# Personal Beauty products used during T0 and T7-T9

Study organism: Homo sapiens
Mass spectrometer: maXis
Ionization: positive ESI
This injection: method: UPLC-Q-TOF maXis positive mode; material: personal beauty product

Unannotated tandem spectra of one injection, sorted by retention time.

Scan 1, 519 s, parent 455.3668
{"mz": [93.0665, 101.0600, 107.0684, 171.0580, 190.8989, 220.8856, 277.9001, 284.8093, 284.8328, 310.8329, 352.3535, 377.3207, 434.2361, 452.4904, 453.2815, 453.3789, 453.5001, 455.3723], "intensity": [198, 353, 348, 241, 214, 225, 251, 241, 262, 257, 241, 262, 198, 225, 326, 305, 524, 1000]}

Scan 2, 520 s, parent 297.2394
{"mz": [115.9639, 162.9006, 184.8906, 193.8852, 203.8793, 218.7457, 237.1533, 244.9995, 251.9090, 255.7255, 256.9159, 263.2285, 274.9417, 297.2409], "intensity": [395, 369, 350, 312, 268, 38, 433, 357, 280, 108, 395, 433, 357, 1000]}

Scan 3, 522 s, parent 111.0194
{"mz": [97.0044, 97.9525, 98.0095, 98.9585, 99.9478, 100.0114, 102.0918], "intensity": [924, 742, 803, 667, 606, 1000, 121]}

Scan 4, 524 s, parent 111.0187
{"mz": [88.9999, 93.0012, 97.0044, 100.0114], "intensity": [630, 1000, 478, 837]}

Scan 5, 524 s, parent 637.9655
{"mz": [87.0433, 107.9671, 111.1194, 188.1046, 199.1270, 221.1376, 254.1414, 302.8234, 306.1537, 416.0450, 422.8293, 495.3048, 510.3832, 569.3223, 613.3412, 627.9585, 629.5637, 637.9678], "intensity": [396, 298, 311, 604, 268, 349, 264, 268, 234, 243, 302, 396, 238, 353, 396, 234, 268, 1000]}

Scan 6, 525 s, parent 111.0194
{"mz": [89.0040, 97.9584, 100.0115], "intensity": [1000, 792, 903]}

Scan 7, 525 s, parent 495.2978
{"mz": [93.0684, 97.0965, 101.0640, 136.0784, 161.0184, 211.1707, 225.0505, 239.1506, 280.8042, 285.8100, 317.1385, 333.8039, 362.2024, 397.1813, 399.7926, 456.7037, 459.6740, 495.2984], "intensity": [174, 137, 168, 197, 197, 151, 145, 142, 148, 177, 162, 145, 151, 177, 140, 154, 191, 1000]}

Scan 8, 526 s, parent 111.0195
{"mz": [88.0031, 89.0037, 97.0071, 98.9585, 100.0115, 100.1069, 103.8489, 107.0129, 109.0200], "intensity": [1000, 857, 1000, 779, 870, 403, 935, 662, 974]}

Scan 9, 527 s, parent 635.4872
{"mz": [83.0813, 133.0853, 146.0938, 155.0976, 162.9108, 166.0930, 177.1110, 182.9679, 216.9236, 252.1773, 365.2886, 378.2154, 455.3324, 626.9782, 628.1085, 629.4562, 629.9623, 635.4913], "intensity": [481, 830, 597, 558, 597, 457, 1000, 512, 504, 535, 473, 465, 481, 806, 473, 566, 597, 744]}

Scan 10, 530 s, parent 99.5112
{"mz": [84.0190, 88.0031, 97.0099], "intensity": [1000, 875, 931]}

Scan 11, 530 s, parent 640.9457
{"mz": [89.0556, 133.0906, 169.1947, 177.1129, 188.1047, 239.2798, 254.1449, 378.2057, 401.3244, 424.7397, 461.2721, 612.3743, 623.5281, 637.9703, 638.4293, 638.4671, 638.9708, 640.9493], "intensity": [201, 155, 124, 159, 137, 146, 174, 130, 124, 157, 143, 141, 126, 274, 124, 298, 342, 1000]}

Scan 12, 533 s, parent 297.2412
{"mz": [182.8900, 184.8362, 184.8849, 187.0755, 214.0695, 215.8855, 228.8902, 233.9026, 237.0800, 241.1439, 250.0258, 252.8724, 256.9172, 269.1414, 270.9153, 297.2403], "intensity": [92, 167, 259, 177, 177, 82, 151, 180, 118, 98, 148, 105, 226, 118, 108, 1000]}

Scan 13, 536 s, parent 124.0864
{"mz": [83.0597, 124.0865], "intensity": [84, 1000]}

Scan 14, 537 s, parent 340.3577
{"mz": [88.0741, 155.0657, 186.9806, 197.9426, 203.0517, 209.9248, 221.2437, 233.9014, 240.2406, 251.9158, 256.9164, 271.9966, 273.0961, 276.8774, 295.1961, 300.9175, 338.3368, 340.3568], "intensity": [35, 28, 43, 33, 44, 35, 46, 52, 40, 28, 47, 32, 48, 28, 34, 29, 61, 1000]}

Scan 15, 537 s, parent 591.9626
{"mz": [133.0871, 166.0882, 177.1122, 178.1147, 188.1023, 243.1613, 254.1485, 325.9296, 410.7683, 412.0534, 417.2350, 417.7509, 420.3474, 568.3112, 582.9608, 585.4279, 585.9600, 586.4460], "intensity": [908, 546, 916, 469, 615, 485, 508, 492, 485, 485, 562, 592, 508, 669, 800, 1000, 577, 539]}

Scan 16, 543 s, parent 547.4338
{"mz": [133.0853, 166.0903, 210.1173, 285.8266, 287.1861, 307.1075, 320.1866, 370.7469, 373.2103, 469.3820, 481.2539, 481.8387, 485.3405, 538.9464, 539.4277, 539.9247, 541.3975, 545.3770], "intensity": [273, 269, 471, 277, 256, 286, 311, 336, 290, 437, 281, 273, 273, 281, 294, 265, 1000, 403]}

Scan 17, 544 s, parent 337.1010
{"mz": [123.1143, 168.0330, 182.0439, 184.8929, 189.0028, 196.8696, 223.1279, 265.0767, 269.8756, 270.9741, 303.3046, 318.1198, 319.2803, 321.3261, 324.0653, 337.1018], "intensity": [269, 226, 269, 178, 269, 312, 197, 154, 221, 120, 192, 106, 375, 260, 139, 1000]}

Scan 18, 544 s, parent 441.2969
{"mz": [184.8902, 188.1455, 226.9542, 240.9154, 241.9657, 262.1297, 285.8200, 306.8882, 340.1573, 353.6832, 362.1795, 364.8821, 386.8098, 424.1947, 426.2075, 439.2298, 439.4631, 441.2998], "intensity": [266, 184, 184, 174, 251, 329, 193, 290, 179, 188, 208, 242, 232, 271, 280, 188, 174, 1000]}

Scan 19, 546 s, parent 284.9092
{"mz": [116.9788, 117.9613, 171.0825, 182.8925, 192.8678, 218.9222, 221.8706, 233.8991, 238.8678, 240.2340, 240.8661, 245.8841, 245.9901, 246.9045, 249.8937, 261.8894, 263.8974, 279.9086], "intensity": [394, 516, 290, 252, 297, 168, 310, 213, 226, 200, 239, 271, 277, 194, 400, 1000, 348, 239]}

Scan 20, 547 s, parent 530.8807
{"mz": [89.0581, 156.1864, 168.9181, 197.9730, 210.1126, 219.1723, 239.1598, 255.1409, 267.1815, 340.2160, 351.2006, 360.8377, 400.3134, 446.7290, 519.3866, 528.4081, 529.3730, 530.8752], "intensity": [267, 133, 160, 168, 141, 146, 230, 153, 188, 156, 254, 141, 143, 175, 146, 200, 178, 1000]}

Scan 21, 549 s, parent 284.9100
{"mz": [80.9478, 158.9639, 210.8844, 215.8882, 219.9882, 220.8737, 230.8673, 233.0534, 233.8948, 234.9053, 238.8869, 240.8691, 243.8834, 251.9090, 261.9022, 262.9048, 263.8868, 279.9034], "intensity": [598, 384, 518, 447, 491, 375, 402, 447, 455, 473, 562, 1000, 482, 455, 544, 393, 384, 554]}

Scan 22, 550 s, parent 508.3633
{"mz": [160.9124, 210.1127, 285.8065, 314.8059, 316.9896, 330.6909, 337.8073, 347.8042, 354.8094, 382.4080, 408.4192, 414.7647, 426.7946, 441.2903, 469.4001, 497.8693, 498.3644, 508.3646], "intensity": [296, 336, 252, 230, 221, 226, 230, 257, 221, 234, 482, 230, 265, 319, 354, 274, 341, 1000]}

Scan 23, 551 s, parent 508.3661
{"mz": [147.0083, 184.8903, 188.1009, 210.1146, 232.1288, 239.1568, 265.1868, 329.1764, 329.6829, 338.8936, 378.2984, 408.4175, 409.4273, 441.2997, 469.3315, 497.1583, 497.8634, 508.3683], "intensity": [181, 173, 197, 173, 175, 205, 164, 175, 162, 159, 167, 1000, 167, 151, 151, 164, 151, 696]}

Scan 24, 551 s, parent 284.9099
{"mz": [98.9585, 168.0408, 170.0828, 192.8775, 204.8571, 215.1091, 215.8913, 217.8792, 220.2390, 226.9513, 233.8996, 235.8904, 238.8771, 240.2279, 243.8776, 243.8993, 261.8896, 279.9023], "intensity": [275, 458, 296, 253, 239, 296, 380, 289, 282, 423, 408, 289, 1000, 401, 331, 451, 613, 260]}

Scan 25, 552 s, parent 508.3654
{"mz": [90.9745, 169.1923, 212.8758, 254.8777, 265.1838, 268.8455, 284.8062, 299.1232, 312.8940, 320.8812, 339.1465, 373.2196, 408.4180, 415.8065, 489.7792, 489.8100, 506.4653, 508.3677], "intensity": [221, 189, 189, 171, 153, 228, 153, 192, 210, 249, 182, 164, 238, 242, 196, 157, 189, 1000]}

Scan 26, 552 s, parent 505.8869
{"mz": [89.0593, 133.0849, 166.9346, 184.8904, 219.2166, 226.9514, 236.8659, 329.1841, 363.7935, 381.7906, 391.0367, 437.2742, 447.4177, 481.2723, 497.3738, 497.8786, 498.4095, 503.3348], "intensity": [419, 480, 412, 703, 412, 487, 426, 1000, 406, 521, 385, 372, 399, 473, 852, 432, 595, 412]}

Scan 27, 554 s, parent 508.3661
{"mz": [80.9462, 90.9784, 111.1154, 140.9592, 166.0881, 243.8841, 244.8444, 260.8892, 269.8499, 329.1857, 329.6911, 381.3276, 408.4223, 460.1606, 481.2899, 489.8130, 497.3894, 497.5890], "intensity": [683, 720, 768, 1000, 646, 756, 707, 671, 622, 683, 781, 634, 927, 671, 720, 707, 695, 671]}

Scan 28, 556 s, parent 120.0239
{"mz": [112.0163], "intensity": [1000]}

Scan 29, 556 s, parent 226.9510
{"mz": [90.9774, 107.9673, 114.9547, 116.9510, 143.9595, 145.9546, 158.9658, 160.9656, 161.9717, 163.9656, 184.2072, 184.9770, 186.9791], "intensity": [1000, 350, 312, 194, 694, 119, 294, 262, 575, 294, 262, 75, 525]}

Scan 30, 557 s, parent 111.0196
{"mz": [88.0040, 91.0068, 97.0148, 97.0300, 98.0057, 100.0116, 102.9555, 106.0136, 107.0130, 109.0197, 111.0211], "intensity": [807, 554, 819, 663, 614, 1000, 506, 904, 916, 928, 795]}

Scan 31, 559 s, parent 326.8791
{"mz": [90.9732, 157.0822, 158.9577, 184.9012, 216.8886, 220.8665, 230.8857, 238.8802, 241.2459, 245.8794, 261.8934, 273.9046, 279.9001, 280.9409, 281.8913, 284.9067, 286.9109, 325.2682], "intensity": [898, 602, 1000, 481, 519, 879, 565, 713, 463, 657, 889, 463, 593, 444, 537, 463, 472, 565]}

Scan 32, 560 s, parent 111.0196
{"mz": [78.9995, 88.0041, 97.0097, 98.9153, 99.0795, 99.9461, 99.9640, 100.0097, 100.0276, 100.9543, 106.0160, 109.0153, 111.0222], "intensity": [515, 904, 544, 280, 103, 118, 147, 493, 125, 302, 1000, 449, 463]}

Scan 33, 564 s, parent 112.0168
{"mz": [97.0162, 100.0094, 106.0157, 109.8448], "intensity": [507, 925, 1000, 164]}

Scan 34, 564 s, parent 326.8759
{"mz": [90.9769, 118.9675, 158.9615, 235.8875, 239.9105, 240.0645, 261.8942, 263.8900, 264.8890, 269.9116, 279.9027, 281.8945, 282.9001, 286.9033, 322.0857, 325.1577, 325.2402, 325.2666], "intensity": [389, 403, 1000, 335, 329, 295, 470, 315, 295, 322, 356, 349, 342, 329, 450, 349, 497, 302]}

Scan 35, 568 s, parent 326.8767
{"mz": [90.9763, 116.9732, 158.9641, 165.0877, 174.8712, 190.8990, 209.1217, 228.8963, 235.8115, 238.8834, 240.1171, 243.8871, 261.8900, 263.8936, 280.9010, 281.9015, 284.9102, 325.2656], "intensity": [489, 403, 842, 309, 446, 345, 360, 576, 460, 360, 345, 317, 597, 518, 367, 482, 273, 1000]}

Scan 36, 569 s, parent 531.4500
{"mz": [97.0985, 134.0889, 158.9619, 165.0967, 195.0968, 207.1015, 226.9497, 256.8937, 302.8098, 333.1576, 335.2182, 342.7657, 343.7712, 431.3947, 448.8735, 473.3987, 474.4022, 529.3731], "intensity": [176, 229, 181, 371, 181, 1000, 190, 234, 210, 200, 234, 244, 307, 229, 200, 449, 190, 478]}

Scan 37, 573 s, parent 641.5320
{"mz": [107.0685, 111.1153, 117.0928, 138.9037, 168.0383, 184.8936, 206.0597, 227.0682, 243.9398, 282.8234, 305.8446, 308.8174, 309.2718, 310.8365, 478.7502, 483.7831, 639.4189, 641.5338], "intensity": [203, 203, 213, 237, 316, 217, 251, 203, 220, 189, 192, 275, 275, 189, 230, 206, 220, 1000]}

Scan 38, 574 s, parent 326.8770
{"mz": [90.9791, 119.0891, 147.1122, 158.9672, 190.8992, 190.9486, 197.0904, 230.8708, 233.9061, 243.8855, 245.8829, 259.8211, 261.8929, 263.8834, 279.9079, 285.0245, 304.9243, 325.2702], "intensity": [917, 333, 417, 1000, 340, 424, 542, 312, 326, 451, 312, 333, 562, 451, 424, 479, 333, 326]}

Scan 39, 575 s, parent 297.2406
{"mz": [80.9462, 82.9438, 90.9784, 107.9653, 177.0788, 184.8894, 192.8682, 208.9207, 228.8965, 240.0034, 252.8696, 253.9646, 258.8863, 281.1645, 297.2428], "intensity": [189, 208, 241, 184, 160, 274, 344, 226, 274, 57, 57, 193, 236, 165, 1000]}

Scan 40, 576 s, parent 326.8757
{"mz": [158.9611, 175.1081, 181.9504, 190.0212, 233.8983, 235.9035, 243.8857, 245.8752, 261.8902, 262.8388, 270.8470, 279.9037, 281.9083, 283.8543, 284.9119, 298.8759, 304.9451, 325.2714], "intensity": [527, 441, 635, 516, 419, 452, 1000, 419, 484, 430, 473, 678, 613, 538, 807, 430, 936, 463]}

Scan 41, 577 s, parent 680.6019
{"mz": [89.0619, 97.1064, 133.0838, 176.1460, 177.1051, 197.2271, 283.1646, 312.2942, 342.8617, 348.7880, 374.8922, 378.2253, 385.0099, 663.5732, 664.2078, 677.5235, 677.7616, 680.6041], "intensity": [247, 366, 470, 209, 188, 230, 171, 206, 171, 202, 181, 178, 188, 324, 181, 199, 178, 1000]}

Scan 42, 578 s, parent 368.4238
{"mz": [125.8917, 158.9616, 163.0329, 184.8866, 185.9218, 202.8958, 216.9239, 252.8650, 252.8916, 268.2585, 279.8857, 320.8599, 321.8578, 324.1445, 324.3328, 325.0542, 326.8740, 368.4233], "intensity": [155, 296, 252, 306, 296, 184, 277, 141, 180, 238, 155, 277, 165, 252, 315, 155, 214, 1000]}

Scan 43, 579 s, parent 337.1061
{"mz": [157.1473, 190.9021, 198.1106, 235.1529, 257.2417, 258.2439, 268.8812, 268.9529, 291.2474, 295.1622, 315.8766, 320.2730, 321.1346, 335.2627], "intensity": [580, 739, 667, 536, 203, 551, 1000, 768, 653, 464, 710, 638, 450, 609]}

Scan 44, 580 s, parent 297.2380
{"mz": [113.0582, 158.9630, 184.8907, 211.0585, 233.9046, 252.8802, 297.2385], "intensity": [328, 416, 328, 182, 467, 263, 1000]}

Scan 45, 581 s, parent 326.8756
{"mz": [90.9742, 107.9652, 158.0080, 158.9650, 159.9707, 185.8757, 190.0211, 216.0024, 220.8651, 231.8685, 233.8921, 256.8811, 258.9436, 261.8919, 279.9002, 282.9070, 284.9001, 313.6856], "intensity": [373, 275, 244, 1000, 228, 207, 228, 238, 342, 207, 192, 301, 254, 425, 539, 270, 337, 363]}

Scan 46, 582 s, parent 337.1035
{"mz": [107.9652, 135.0091, 151.1005, 158.9891, 184.8958, 248.9802, 271.8751, 319.2771, 321.3122, 335.1784, 337.1018], "intensity": [340, 296, 290, 444, 271, 333, 154, 130, 247, 401, 1000]}

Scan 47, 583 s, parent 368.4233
{"mz": [140.0683, 184.8877, 185.8919, 186.8883, 200.8817, 233.1690, 236.1382, 237.9931, 238.1312, 242.8450, 243.9429, 252.8713, 284.8564, 324.3269, 325.3230, 368.4257], "intensity": [110, 97, 75, 99, 174, 61, 50, 30, 17, 113, 135, 99, 110, 155, 113, 1000]}

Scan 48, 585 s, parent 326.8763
{"mz": [90.9729, 91.9673, 158.9639, 203.1002, 215.8979, 222.8615, 223.9878, 228.9029, 231.2218, 233.8805, 233.9029, 234.8971, 256.8850, 261.8958, 263.8846, 264.8900, 280.9050, 281.9055], "intensity": [1000, 593, 704, 331, 331, 427, 448, 338, 338, 324, 600, 297, 338, 400, 276, 359, 338, 359]}

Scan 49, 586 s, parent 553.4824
{"mz": [97.0988, 161.0189, 184.9801, 191.9034, 205.1054, 216.9254, 284.8124, 295.8972, 300.9663, 352.7990, 388.8275, 399.2733, 420.8006, 447.3347, 460.2895, 468.7045, 550.6317, 553.4813], "intensity": [180, 201, 284, 218, 251, 226, 184, 272, 226, 209, 184, 188, 188, 247, 205, 193, 439, 1000]}

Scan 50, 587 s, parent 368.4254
{"mz": [80.9463, 90.9766, 174.9374, 184.8858, 185.8897, 252.8637, 252.8858, 254.9069, 268.2722, 268.3080, 278.8728, 312.1356, 320.8622, 324.3257, 324.8077, 325.3310, 342.7999, 368.4261], "intensity": [104, 122, 187, 98, 178, 53, 113, 136, 148, 56, 157, 184, 148, 142, 86, 157, 62, 1000]}

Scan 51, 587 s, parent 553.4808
{"mz": [90.9766, 107.9676, 112.0859, 175.0110, 210.0894, 216.9233, 276.1505, 302.8212, 316.8528, 352.8064, 434.4405, 435.0291, 441.9980, 494.8443, 539.5159, 550.6428, 551.5233, 553.4789], "intensity": [158, 158, 124, 147, 124, 365, 155, 167, 144, 178, 161, 127, 138, 169, 155, 192, 167, 1000]}

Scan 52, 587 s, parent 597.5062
{"mz": [117.0888, 133.0875, 147.0160, 177.1134, 182.8928, 191.8979, 198.8838, 226.9849, 227.9654, 235.9708, 250.8823, 266.0787, 358.7611, 404.9101, 430.9358, 577.5197, 582.4127, 597.5064], "intensity": [325, 302, 402, 302, 320, 302, 385, 361, 314, 308, 343, 325, 308, 308, 426, 325, 331, 1000]}

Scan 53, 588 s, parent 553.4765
{"mz": [90.9781, 128.9568, 162.9106, 190.9123, 218.9219, 226.9499, 229.1064, 282.8161, 294.8810, 326.3055, 342.8020, 344.8774, 350.1362, 352.8047, 501.3152, 509.3953, 545.9324, 553.4829], "intensity": [245, 248, 232, 181, 206, 310, 174, 200, 235, 161, 158, 223, 194, 168, 161, 190, 206, 1000]}

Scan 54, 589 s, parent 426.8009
{"mz": [90.9753, 173.1479, 190.8966, 211.1097, 216.1189, 226.9509, 242.1386, 242.8496, 270.8887, 310.8359, 324.3210, 326.3343, 338.8346, 354.8428, 360.7995, 371.2013, 424.4942, 425.2875], "intensity": [307, 380, 795, 380, 277, 467, 336, 518, 328, 387, 1000, 380, 277, 511, 511, 299, 525, 358]}

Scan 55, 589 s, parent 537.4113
{"mz": [177.1152, 184.8864, 189.0490, 190.9019, 206.8877, 221.1424, 266.1780, 281.2970, 282.2781, 284.8123, 284.9263, 285.8029, 286.0214, 289.1838, 352.8458, 446.7279, 462.7131, 537.4109], "intensity": [206, 438, 206, 285, 237, 285, 241, 263, 263, 211, 228, 206, 219, 232, 206, 232, 206, 1000]}

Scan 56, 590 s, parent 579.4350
{"mz": [90.0628, 132.9885, 133.0848, 138.9013, 144.0775, 177.1128, 195.1190, 219.0987, 298.2689, 316.2787, 326.3008, 327.3051, 342.6957, 354.3365, 423.0737, 512.8522, 577.4699, 579.4314], "intensity": [188, 182, 194, 210, 274, 194, 204, 194, 1000, 194, 465, 207, 204, 408, 210, 198, 277, 350]}

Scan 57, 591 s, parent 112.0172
{"mz": [78.9995, 79.0119, 84.9456, 87.9996, 98.0039, 101.1402, 107.0214], "intensity": [439, 303, 500, 727, 136, 818, 1000]}

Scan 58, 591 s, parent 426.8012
{"mz": [90.9761, 90.9898, 175.0003, 177.1159, 184.9000, 185.8936, 191.9032, 205.0767, 217.9355, 221.0250, 226.9458, 230.0501, 289.8986, 289.9392, 324.3220, 386.1855, 409.4146, 425.2827], "intensity": [1000, 321, 364, 436, 358, 309, 285, 291, 255, 394, 260, 352, 273, 327, 448, 267, 327, 448]}

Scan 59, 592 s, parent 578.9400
{"mz": [144.0778, 190.8993, 198.8696, 239.1481, 243.1584, 252.8799, 287.1802, 288.2559, 295.6917, 298.2729, 303.8874, 307.0005, 382.3741, 395.2273, 442.8716, 570.4238, 570.9496, 578.9336], "intensity": [593, 556, 481, 537, 621, 583, 621, 685, 583, 1000, 472, 546, 611, 519, 463, 556, 556, 583]}

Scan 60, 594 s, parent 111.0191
{"mz": [78.9975, 88.0012, 97.0082, 100.0114, 106.0116, 109.0162], "intensity": [417, 619, 1000, 345, 410, 820]}

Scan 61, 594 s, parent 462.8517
{"mz": [90.9782, 100.1228, 126.0365, 158.9613, 171.9963, 177.1101, 182.0841, 200.9462, 226.9527, 227.0020, 239.1351, 239.2304, 294.9427, 296.8646, 326.9417, 347.8969, 352.8087, 392.9411], "intensity": [172, 300, 187, 476, 225, 236, 198, 214, 1000, 202, 198, 169, 183, 191, 255, 142, 165, 142]}

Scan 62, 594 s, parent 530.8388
{"mz": [140.0681, 158.9696, 184.8892, 190.0214, 190.8960, 191.0608, 220.2271, 221.1426, 226.9504, 258.8185, 269.8690, 294.1034, 320.8700, 344.7595, 363.9370, 392.9214, 417.7946, 498.3333], "intensity": [317, 604, 634, 305, 311, 390, 329, 348, 1000, 305, 396, 311, 360, 360, 305, 482, 323, 311]}

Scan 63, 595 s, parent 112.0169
{"mz": [88.0013, 97.0084, 98.0017, 98.0726, 100.8862, 101.0117, 101.1200, 101.9754, 109.0192, 110.0130, 110.0184, 112.0162], "intensity": [910, 692, 936, 167, 295, 449, 551, 295, 782, 680, 923, 1000]}

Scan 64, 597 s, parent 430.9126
{"mz": [90.9758, 91.9842, 137.1310, 150.8440, 158.9622, 161.0437, 226.9518, 227.8327, 227.9468, 228.9534, 250.8911, 287.2201, 294.9348, 362.9268, 372.1947, 381.7944, 418.9418, 429.3107], "intensity": [264, 171, 158, 110, 290, 126, 1000, 58, 74, 200, 184, 94, 187, 442, 126, 106, 68, 206]}

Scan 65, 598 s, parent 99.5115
{"mz": [74.9367, 78.9976, 79.0182, 79.9963, 82.0678, 83.9789, 83.9953, 86.9432, 87.0039, 88.0032, 88.0226, 89.0004, 90.0062, 96.0065, 97.0086, 97.0284, 97.9525, 98.0057], "intensity": [74, 99, 116, 55, 52, 49, 72, 87, 147, 487, 382, 217, 75, 88, 1000, 182, 53, 342]}

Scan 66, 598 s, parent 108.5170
{"mz": [78.9993, 87.0023, 88.0105, 89.0062, 89.9364, 90.9491, 91.9365, 95.0311, 96.0103, 97.0103, 97.0279, 98.0133, 99.0535, 100.0572, 106.0096], "intensity": [88, 350, 96, 194, 74, 119, 93, 101, 87, 90, 117, 1000, 43, 39, 101]}

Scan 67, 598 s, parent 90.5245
{"mz": [77.0030, 79.0174, 87.0026, 88.0045, 88.0223], "intensity": [54, 472, 100, 148, 1000]}

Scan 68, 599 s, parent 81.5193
{"mz": [79.0157], "intensity": [1000]}

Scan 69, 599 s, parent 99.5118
{"mz": [77.9989, 79.0165, 83.9953, 85.9359, 87.0041, 88.0053, 88.0223, 89.0016, 90.0062, 91.0265, 96.0081, 97.0093, 97.0274, 97.1318, 98.0049], "intensity": [139, 368, 135, 137, 264, 674, 505, 517, 286, 264, 585, 1000, 300, 139, 543]}

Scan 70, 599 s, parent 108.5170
{"mz": [75.9442, 77.9936, 79.0170, 86.0050, 87.0026, 89.0131, 89.9379, 89.9633, 90.9466, 96.0100, 97.0108, 97.0280, 97.9958, 98.0118, 99.8644, 100.0154, 101.0060, 104.9988], "intensity": [136, 152, 163, 331, 1000, 203, 144, 179, 730, 477, 173, 168, 155, 160, 139, 173, 171, 192]}

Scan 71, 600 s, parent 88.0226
{"mz": [74.9324, 77.9989, 79.0135, 86.0041, 88.0236], "intensity": [733, 954, 361, 826, 1000]}

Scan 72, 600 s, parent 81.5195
{"mz": [79.0167], "intensity": [1000]}
